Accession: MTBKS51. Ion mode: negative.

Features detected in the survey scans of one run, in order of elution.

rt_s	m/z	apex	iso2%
111	647.158	6.1e0	-
111	342.107	4.1e0	-
112	306.075	3.8e1	-
112	629.193	2.3e1	-
112	988.166	9.1e0	-
112	1122.219	6.1e0	-
112	309.119	3.2e1	-
112	422.001	7.1e0	-
113	436.031	2.2e1	-
113	119.049	5.3e0	-
113	117.018	1.5e1	-
113	159.891	6.1e0	-
113	344.867	3.5e0	-
114	613.144	2.9e1	-
114	183.011	1.9e1	-
114	631.159	4.8e1	-
114	664.045	2.7e1	-
114	150.044	6.9e0	-
114	191.053	3.0e0	-
115	306.071	2.4e1	-
115	100.042	1.2e1	-
115	579.003	4.7e0	-
115	696.113	4.1e0	-
116	161.046	2.3e1	-
116	1304.319	5.1e0	-
118	178.048	2.9e1	-
118	646.176	3.6e1	-
118	130.087	3.3e1	-
118	565.031	2.1e1	-
118	686.162	1.3e1	-
119	325.115	2.3e1	-
119	341.112	1.9e1	-
119	568.072	1.8e1	-
119	1079.824	7.1e0	-
119	146.939	9.1e0	-
120	1547.469	4.8e1	36
120	613.160	5.1e0	-
120	436.034	4.1e0	-
120	1059.321	4.3e1	-
120	386.056	3.2e1	-
121	1386.413	2.8e1	-
121	1007.256	2.8e1	-
121	454.036	1.3e1	-
121	700.106	1.1e1	-
121	341.105	1.0e1	-
122	1007.274	2.9e1	-
122	178.975	8.9e0	-
122	662.207	5.1e0	-
122	926.263	4.1e1	-
122	661.178	3.7e1	-
122	132.871	7.1e0	-
122	773.712	7.1e0	-
122	272.076	5.1e0	-
122	178.057	5.1e0	-
123	927.757	1.1e1	-
123	127.052	4.1e0	-
123	105.936	3.0e0	-
123	282.076	3.3e1	-
123	1232.334	2.3e1	-
123	133.048	2.2e1	-
124	1241.373	2.7e1	-
124	183.014	2.0e1	-
124	186.015	1.6e1	-
124	1853.548	1.5e1	-
124	1313.906	7.1e0	-
125	779.233	1.3e1	-
125	113.021	3.0e1	-
125	1151.319	2.4e1	-
125	1244.303	8.1e0	-
125	1466.912	7.1e0	-
126	534.230	2.5e1	-
126	1105.744	7.9e0	-
126	134.867	3.0e0	-
126	1323.402	2.7e1	-
126	1151.342	2.4e1	-
126	998.273	1.2e1	-
126	1259.305	1.1e1	-
126	1258.778	6.8e0	-
126	1467.426	6.1e0	-
127	1234.337	1.1e1	-
127	1233.376	3.7e1	-
127	1547.456	1.3e1	-
127	1457.941	1.2e1	-
127	999.305	8.2e0	-
127	1159.330	5.3e0	-
128	113.024	2.1e1	-
128	118.990	5.1e0	-
128	1538.936	3.9e1	-
128	1539.967	2.3e1	-
128	116.929	1.7e1	-
128	1548.481	9.1e0	-
128	911.273	8.1e0	-
128	1411.859	8.1e0	-
129	1691.483	3.2e1	-
129	1538.459	2.4e1	-
129	134.862	6.1e0	-
129	927.768	3.0e0	-
129	1611.518	1.1e1	-
129	778.232	6.9e0	-
130	102.952	1.7e1	-
